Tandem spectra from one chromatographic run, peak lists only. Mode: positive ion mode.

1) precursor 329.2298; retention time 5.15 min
mass: 95.0856 97.0650 99.0447 125.0983 139.1103 155.0708 172.1117 227.1259 241.1109 251.2038 273.0541 277.2156 293.2081 295.2254 311.1884 319.6905 327.1740 329.2278
Height: 15 9 10 11 16 15 11 13 10 11 10 10 14 9 13 9 11 100

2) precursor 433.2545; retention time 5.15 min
mass: 123.0904 195.1400 212.1201 227.1357 239.0962 252.1879 261.1405 273.1823 291.1476 327.7348 333.2000 350.1198 375.2154 414.2594 415.2424 431.2758 431.3160 433.2554
Height: 11 10 11 11 10 10 17 12 11 12 11 11 12 11 11 27 13 100

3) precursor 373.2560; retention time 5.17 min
mass: 99.0795 147.0811 157.1225 162.1359 171.0103 173.1341 177.1029 186.0959 191.1689 202.1863 255.2120 312.1747 329.1184 339.2270 371.2302 371.2387 371.2909 373.2553
Height: 10 7 6 6 6 6 7 6 7 6 7 7 6 7 8 14 7 100

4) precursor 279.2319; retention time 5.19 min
mass: 83.0869 91.0733 93.0693 107.0834 109.0992 119.0914 149.0232 150.0216 155.1054 161.1364 175.1459 183.1024 203.1143 209.1222 243.2106 245.2220 261.1810 279.2291
Height: 56 34 62 31 31 33 100 34 33 35 69 32 33 61 73 32 56 92

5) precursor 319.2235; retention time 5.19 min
mass: 99.0477 153.0178 159.0771 190.0790 212.0880 217.1205 271.1486 275.1697 276.1902 289.2227 301.2493 302.1505 303.2470 316.3577 317.1324 317.1368 317.1763 319.2215
Height: 20 22 22 21 21 25 23 24 21 21 26 21 25 22 41 27 37 100

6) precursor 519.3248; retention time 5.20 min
mass: 101.0981 104.0711 106.0774 133.0667 185.0978 191.1061 209.1509 221.1464 229.1586 265.1489 342.2968 359.2380 360.3093 459.2781 501.3218 502.2852 517.3070 519.3190
Height: 11 12 11 11 12 19 14 16 11 11 19 14 33 13 12 12 56 100

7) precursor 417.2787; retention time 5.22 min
mass: 125.0980 135.1170 143.0822 184.0781 197.1243 199.8271 227.1301 233.1060 240.0840 246.1427 273.1198 283.0954 334.2342 398.2697 399.2370 400.2439 415.2637 417.2790
Height: 17 13 13 14 13 12 23 13 11 14 11 14 13 16 31 17 13 100

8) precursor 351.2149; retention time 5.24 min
mass: 79.0509 107.0873 119.0831 120.0938 127.1151 135.0774 135.1193 141.0895 159.1175 203.1826 252.1597 333.2075 333.2393 334.2495 335.2791 349.1959 349.2327 351.2134
Height: 13 26 17 15 15 24 25 13 28 17 14 18 15 15 32 31 14 100

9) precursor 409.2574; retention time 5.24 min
mass: 95.0882 131.0724 135.0789 137.0942 137.1361 141.0918 157.1245 163.1080 174.1575 201.0995 227.1515 267.1244 311.2728 375.2845 390.1688 393.2612 407.2437 409.2582
Height: 16 16 19 17 20 21 17 25 18 18 17 17 20 17 20 51 27 100

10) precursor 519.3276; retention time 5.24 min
mass: 113.0795 133.0968 163.1102 291.1542 307.1443 319.1879 358.2275 360.3137 361.1895 369.1958 386.2533 403.2442 404.2551 428.2608 461.2797 473.2878 517.3105 519.3251
Height: 8 9 10 8 9 9 8 13 8 9 8 12 7 8 15 7 28 100

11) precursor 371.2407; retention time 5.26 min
mass: 99.0809 110.1016 123.0816 125.0947 181.1178 229.1408 275.2135 291.2346 333.2478 335.2430 337.2505 351.1846 352.6839 354.1938 355.2404 361.6672 369.2950 371.2399
Height: 24 12 13 16 13 18 15 12 13 15 15 15 14 13 17 14 14 100

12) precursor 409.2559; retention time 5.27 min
mass: 92.0607 99.0815 107.0859 143.1044 149.0551 153.1311 157.1224 199.1745 222.1115 222.1547 257.2040 273.1823 293.2104 357.2408 377.2295 407.2351 407.3429 409.2568
Height: 18 31 26 26 19 22 27 27 19 29 19 19 19 28 19 21 19 100

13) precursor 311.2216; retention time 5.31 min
mass: 91.0544 121.1023 133.0991 137.0598 137.0914 141.1247 153.0894 155.1047 195.1410 259.2039 268.1066 275.2027 276.2039 277.2175 293.2086 295.2335 309.1570 309.1996
Height: 53 100 49 42 47 47 46 68 49 71 42 64 65 48 88 53 61 53

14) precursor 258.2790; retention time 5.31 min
mass: 97.0635 101.0523 117.0545 137.0919 143.0704 143.1037 145.0845 178.1629 183.0789 187.1497 198.2237 213.1639 221.1113 235.0620 240.1243 241.1097 251.1378 258.2777
Height: 9 9 11 10 8 10 12 10 11 9 10 10 10 9 11 15 11 100

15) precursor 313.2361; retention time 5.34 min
mass: 99.0479 109.0993 135.1112 141.1254 147.1150 149.0941 149.1288 155.1070 172.1286 173.1190 195.1400 238.1230 277.2155 293.2093 295.2239 297.2088 311.1536 313.2342
Height: 47 43 37 35 31 34 44 40 30 55 37 31 71 33 34 35 39 100

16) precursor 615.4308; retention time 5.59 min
mass: 89.0595 117.0897 133.0858 143.1084 157.1019 171.0987 175.1373 177.1150 192.1459 199.1491 201.1860 227.1273 409.2226 579.2998 595.3165 596.3332 597.3325 615.4321
Height: 59 58 67 58 66 56 44 53 49 52 80 57 74 47 47 52 48 100

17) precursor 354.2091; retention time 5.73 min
mass: 83.0869 91.0529 92.0568 105.0700 109.1003 139.1196 147.1100 159.0096 195.0974 203.1569 261.2199 271.1370 313.1815 314.1830 315.1836 331.1936 332.1979 333.1978
Height: 4 17 6 6 8 5 5 4 5 4 9 4 93 18 7 100 8 5

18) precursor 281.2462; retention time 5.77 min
mass: 83.0851 95.0834 109.0988 111.1180 135.1160 147.1163 149.1301 155.1410 165.1328 179.1415 207.1701 227.1227 245.2263 262.1758 263.1964 263.2334 264.2391 281.2445
Height: 25 26 39 34 34 27 24 26 33 24 26 23 39 25 29 46 31 100

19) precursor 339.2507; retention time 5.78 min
mass: 95.0838 99.0794 125.0909 137.0893 139.1142 153.1252 154.1240 155.1499 215.1185 215.1681 218.0736 229.1947 277.2121 280.2324 321.2379 321.2506 337.2064 339.2458
Height: 32 24 34 22 37 38 23 26 23 28 22 24 49 28 24 34 27 100

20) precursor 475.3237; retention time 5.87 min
mass: 95.0831 123.0838 125.0946 139.1103 149.1327 225.1604 227.1738 337.2722 367.2917 387.1509 405.1586 428.1769 438.3410 439.3307 441.3097 456.3252 468.8173 475.3237
Height: 5 6 6 6 5 5 5 7 5 9 9 8 9 5 5 5 5 100

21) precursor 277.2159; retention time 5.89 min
mass: 93.0681 95.0861 99.0418 106.0713 107.0844 109.1002 121.1012 136.1173 147.1157 149.0207 149.1333 159.1163 185.1288 191.1605 203.1767 251.1407 259.2069 277.2174
Height: 21 12 20 14 19 21 19 15 13 13 11 17 14 10 13 9 14 100

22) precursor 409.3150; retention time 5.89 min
mass: 89.0602 89.0789 109.0974 113.0611 127.0724 133.0874 177.1120 199.1692 200.1735 215.2061 217.8330 221.1403 225.1944 345.2019 375.2569 391.2715 393.2783 409.3141
Height: 36 21 19 35 18 29 36 100 28 25 20 33 19 22 19 25 26 66

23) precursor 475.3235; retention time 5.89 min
mass: 119.0827 121.1030 123.0793 133.0829 149.1327 169.1016 187.1522 189.1240 337.2696 387.1491 405.1648 428.1711 429.1832 459.3030 459.3834 460.2773 473.3180 475.3214
Height: 8 11 11 8 10 9 9 9 15 13 14 10 8 11 9 12 15 100

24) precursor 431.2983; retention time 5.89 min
mass: 86.0652 97.0282 101.0622 103.0487 109.0997 114.0910 127.0701 147.1172 173.0911 173.1303 222.7873 259.1891 265.1651 287.1638 364.2386 373.2523 393.3177 431.3000
Height: 8 8 7 7 8 12 12 8 7 8 7 7 8 7 8 9 11 100

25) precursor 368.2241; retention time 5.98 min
mass: 91.0534 107.0872 151.1087 157.1000 159.0097 171.0130 179.1405 185.0229 199.0402 277.2135 293.2166 307.2031 327.1977 328.2022 345.2090 346.2146 347.2026 351.2526
Height: 19 5 10 6 7 5 10 8 6 15 4 5 92 23 100 17 11 35

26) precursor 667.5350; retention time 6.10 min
mass: 109.0636 145.1221 146.1218 184.0741 184.1213 217.1763 278.1611 308.1743 338.1854 341.2066 368.1992 398.2000 398.6903 428.2112 648.4298 664.4186 665.4351 667.5310
Height: 10 100 15 10 11 11 16 11 17 9 9 12 11 11 9 12 12 16

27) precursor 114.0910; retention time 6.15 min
mass: 97.0714 114.0910
Height: 4 100

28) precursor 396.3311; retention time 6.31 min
mass: 89.0584 128.1167 131.0542 133.0841 145.1012 177.1102 185.1940 199.0691 209.0477 218.2001 229.2133 239.1473 283.1724 335.2777 379.3048 380.3062 381.3109 396.3282
Height: 18 5 4 21 4 11 6 7 4 4 9 17 4 14 100 36 11 20

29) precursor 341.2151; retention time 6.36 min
mass: 83.0871 91.0526 100.1153 105.0351 121.1028 122.0671 129.0953 149.1289 151.0888 159.0102 163.0770 169.0880 185.0278 227.0698 322.2516 323.2504 324.2662 341.2159
Height: 19 33 23 20 20 23 20 32 20 19 55 19 40 20 20 19 24 100

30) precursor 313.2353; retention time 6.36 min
mass: 91.0526 95.0856 107.0867 123.1159 149.1354 165.1624 173.1306 175.0823 189.1124 193.1520 245.1908 249.2215 271.2572 277.2126 279.2720 286.2520 297.2428 313.2351
Height: 12 11 15 11 11 12 11 13 15 15 10 12 11 18 11 10 18 100

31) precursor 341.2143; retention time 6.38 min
mass: 85.1126 91.0531 105.0362 109.1000 123.1148 139.0753 163.0743 171.0104 179.1807 185.0254 277.2127 307.2587 322.2501 322.2823 323.2575 324.2713 325.2703 341.2153
Height: 20 58 37 28 32 25 62 24 20 44 22 29 48 34 23 29 20 100

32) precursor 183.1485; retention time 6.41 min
mass: 91.0526 93.0688 105.0331 109.0974 112.0840 113.0944 123.0465 125.0570 137.0571 140.9668 141.0517 147.1151 156.1380 165.0856 165.1242 167.1074 175.0219 183.1476
Height: 15 16 44 19 28 24 27 14 12 15 19 13 100 19 15 22 18 89

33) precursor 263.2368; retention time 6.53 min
mass: 81.0681 99.0825 105.0700 107.0709 121.0951 137.1338 145.9094 161.1313 163.1476 181.1554 186.1014 205.2012 207.1865 221.1971 245.1409 245.2266 260.1330 263.2394
Height: 36 19 22 22 31 18 18 42 34 21 29 19 19 19 19 23 18 100

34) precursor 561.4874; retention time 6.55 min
mass: 95.0828 131.0883 133.0895 141.1294 177.1126 177.1642 193.1194 205.1624 235.1685 255.1738 287.1808 301.1335 319.6799 419.3889 499.2867 543.4634 559.3744 561.4875
Height: 14 13 19 17 13 11 15 13 14 12 13 15 13 20 19 13 14 100

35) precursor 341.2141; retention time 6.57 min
mass: 119.0807 139.1081 161.1325 171.0131 185.0227 187.0246 213.0616 222.1945 245.2202 255.0946 277.2209 301.1401 302.1465 317.1720 321.2784 322.2421 332.1478 341.2119
Height: 4 5 4 8 6 4 4 4 4 4 5 100 9 5 5 8 4 19

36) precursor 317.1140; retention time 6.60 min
mass: 105.0766 121.1068 131.0360 195.0110 251.0752 251.1535 251.1788 253.0718 260.0737 271.0820 279.1126 283.0966 288.1183 297.0677 298.1438 301.1446 307.1361 317.1181
Height: 22 22 22 26 60 22 25 34 22 31 63 32 27 44 24 23 100 34

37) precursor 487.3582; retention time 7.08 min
mass: 119.0850 123.1147 170.0679 177.0884 187.1095 193.1214 213.1685 237.1666 299.1989 300.2084 339.2601 369.3153 370.3244 411.3254 439.3151 471.3246 485.3268 487.3579
Height: 5 6 4 5 5 5 5 5 5 4 4 7 5 10 11 7 28 100

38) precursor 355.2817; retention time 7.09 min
mass: 95.0843 109.1015 111.0814 133.0986 136.1113 161.1343 200.2320 245.2231 264.2409 275.6985 294.2891 335.2939 337.2707 338.3116 339.2673 353.3082 353.3449 355.2834
Height: 8 10 11 7 10 11 10 10 7 8 7 13 8 14 9 7 8 100

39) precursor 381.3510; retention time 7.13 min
mass: 89.0574 93.0687 95.0840 97.0949 107.0883 109.1019 117.0687 133.1002 139.1503 145.1021 159.1170 163.1578 199.1528 221.2207 363.2851 363.3151 379.3203 381.3551
Height: 14 10 9 9 10 18 9 19 9 18 23 9 13 10 12 10 14 100

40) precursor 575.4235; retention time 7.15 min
mass: 111.0765 127.0417 147.1140 159.1188 173.1305 235.2446 255.2077 325.3101 395.3654 396.3672 413.3768 414.3810 430.2801 557.4383 567.3048 572.3789 573.3722 573.4139
Height: 9 13 9 10 10 8 17 8 41 22 100 40 8 10 8 11 11 15

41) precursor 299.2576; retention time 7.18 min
mass: 97.0992 101.0943 109.1041 111.1182 120.0847 125.0924 125.1300 134.1032 135.0811 153.1287 165.1342 167.1355 173.1279 221.2324 239.2376 245.2248 251.2417 283.2594
Height: 45 47 100 43 45 48 58 41 43 86 48 47 45 61 42 78 43 57

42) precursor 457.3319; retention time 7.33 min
mass: 121.1025 153.0517 161.1334 173.1304 177.1639 183.1153 187.1443 199.1457 203.1768 271.2047 275.2730 325.2903 411.3281 412.3288 439.3608 441.3322 455.3488 457.3379
Height: 30 26 27 27 29 27 31 35 45 34 26 31 40 30 27 50 67 100

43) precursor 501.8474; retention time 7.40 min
mass: 89.0582 133.0842 137.0580 155.0959 177.1127 188.1002 221.1496 243.1476 333.1869 375.2086 395.2223 396.2192 473.3621 481.3854 493.3345 493.8424 499.3633 501.8506
Height: 54 30 26 29 81 31 36 33 30 26 33 38 29 26 100 32 69 35

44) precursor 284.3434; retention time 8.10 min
mass: 88.0895 97.1156 98.1194 99.1323 102.1108 111.0992 111.1376 125.1158 127.1012 139.1368 148.8067 149.1564 183.2370 201.2357 247.2852 251.1875 265.1983 284.3438
Height: 6 8 6 6 13 12 10 6 6 6 6 6 6 8 7 7 7 100

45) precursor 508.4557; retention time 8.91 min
mass: 108.0802 133.0845 134.0863 151.0946 157.1178 177.1116 211.2469 239.1473 255.1552 297.2824 333.1852 341.3317 467.3409 491.4312 492.4307 493.4283 506.3797 508.4564
Height: 6 30 5 7 5 8 5 11 5 6 5 5 5 100 34 7 6 25

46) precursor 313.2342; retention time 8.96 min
mass: 113.0606 114.1370 155.1008 161.0469 163.1528 165.0705 172.0859 201.1504 207.0321 223.0668 230.1051 247.1622 252.1188 272.1257 275.2105 294.2384 311.2189 313.2345
Height: 5 4 4 5 4 4 3 3 5 5 4 4 3 4 3 3 7 100

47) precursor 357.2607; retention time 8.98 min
mass: 89.0603 107.0689 125.1290 172.0911 177.0793 181.1287 189.1650 213.0102 227.0723 227.1322 230.1111 293.2127 323.6702 338.3439 339.3387 341.2236 355.2816 357.2614
Height: 7 5 5 9 5 4 7 6 5 6 9 5 7 14 5 6 60 100

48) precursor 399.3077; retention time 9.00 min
mass: 113.0881 190.0877 191.1939 207.2153 215.1220 229.2163 231.2011 263.1140 264.0985 299.1548 359.1540 359.3236 368.2494 370.7410 375.2293 383.3444 397.3132 399.3077
Height: 5 5 6 5 5 6 5 5 5 6 4 5 5 5 5 6 5 100

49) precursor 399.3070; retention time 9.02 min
mass: 95.0839 97.1048 109.0986 149.1319 163.1483 183.0765 199.0694 205.0888 243.2120 247.2030 299.1747 307.2492 341.2056 380.1633 390.2887 397.3307 397.3716 399.3072
Height: 6 6 6 5 6 7 5 7 6 6 7 6 6 6 6 7 8 100

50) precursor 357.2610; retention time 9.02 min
mass: 114.0882 155.1059 177.1615 181.1074 186.1086 273.2584 288.1525 294.2215 299.1868 299.2522 316.2143 337.7697 341.1321 354.3628 355.2803 355.3264 355.3795 357.2592
Height: 6 6 5 5 6 5 5 5 6 5 5 5 5 5 28 5 9 100

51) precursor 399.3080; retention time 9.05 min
mass: 109.1007 133.1015 134.0827 147.1209 161.1328 190.1234 199.0771 214.1755 230.1957 254.0957 284.2512 299.1573 300.1759 356.3542 377.7407 386.1288 397.3836 399.3070
Height: 4 5 4 5 7 5 10 5 4 4 4 4 4 5 4 4 8 100

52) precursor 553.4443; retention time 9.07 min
mass: 139.0777 167.1151 327.2134 328.2108 329.1873 329.2367 329.2573 355.2468 383.2782 442.3341 480.0070 550.6241 551.3687 551.4216 551.4563 551.6252 551.8761 553.4436
Height: 5 5 34 6 5 6 6 7 5 5 6 9 8 10 6 12 7 100

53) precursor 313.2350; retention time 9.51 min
mass: 142.0784 158.9999 215.1104 253.1142 254.0703 255.0600 255.1679 270.1779 273.1861 279.2456 294.2125 294.2419 295.2112 311.0522 311.1931 311.2486 313.2354
Height: 3 4 3 3 4 4 3 3 3 1 4 1 4 2 5 5 100

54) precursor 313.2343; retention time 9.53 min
mass: 83.0871 93.0687 103.0727 130.0614 151.0911 163.1068 176.1095 178.1096 185.0098 196.1347 199.0942 200.1222 230.1982 253.2339 254.0952 266.0789 311.2095 313.2345
Height: 5 5 4 3 4 6 5 4 3 4 3 3 3 5 4 3 4 100

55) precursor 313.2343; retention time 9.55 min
mass: 116.9771 172.0985 177.0476 181.1207 199.1422 209.1169 241.1606 245.1068 247.0840 255.1297 255.1583 267.1473 273.1794 275.1478 279.1392 311.1748 313.2361
Height: 3 3 3 4 3 3 2 3 3 5 4 3 2 3 3 4 100

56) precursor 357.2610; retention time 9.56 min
mass: 101.0764 153.0034 166.0835 187.1117 211.0388 214.1288 226.9554 230.0870 289.1453 301.1430 311.2316 314.1910 323.2555 340.3502 341.1722 355.1830 355.2794 357.2623
Height: 6 2 3 5 3 3 3 3 5 4 2 3 3 2 4 3 38 100

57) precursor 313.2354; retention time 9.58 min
mass: 84.0614 127.1087 128.1418 143.1112 200.1143 206.9695 210.8341 213.1004 217.1535 238.0007 243.9351 254.1032 255.0634 255.1269 272.0702 294.1194 295.1534 313.2363
Height: 5 4 5 4 3 4 3 6 4 4 4 5 8 6 5 4 6 100

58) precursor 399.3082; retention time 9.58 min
mass: 119.0875 134.0851 151.1477 167.1384 184.8860 199.0729 200.0722 216.9251 227.1475 233.0824 250.1563 299.1595 340.1123 383.2786 384.3224 397.2899 397.3271 399.3090
Height: 3 2 2 3 3 2 2 2 2 2 2 3 2 3 3 3 5 100

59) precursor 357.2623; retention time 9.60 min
mass: 98.9177 139.9939 147.0841 163.0084 177.1141 219.2093 232.9642 248.1138 311.1545 314.1459 314.2199 315.1827 355.1888 355.2247 355.2841 355.3633 355.4308 357.2618
Height: 3 3 4 3 3 4 4 4 2 3 3 3 4 2 59 3 3 100

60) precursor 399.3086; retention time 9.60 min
mass: 109.0531 139.0358 174.1029 179.1040 189.1655 195.1010 199.0687 229.1536 245.2194 255.1239 256.0775 283.1432 332.0691 355.2472 359.2264 360.1086 397.3254 399.3088
Height: 4 3 3 4 5 4 5 4 3 3 4 4 4 3 4 3 4 100

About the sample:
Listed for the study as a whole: Homo sapiens, environmental samples
Acquired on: maXis
Preparation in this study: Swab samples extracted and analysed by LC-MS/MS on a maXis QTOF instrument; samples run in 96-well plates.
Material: house floor surface
Project: Amazon skin and environmental samples
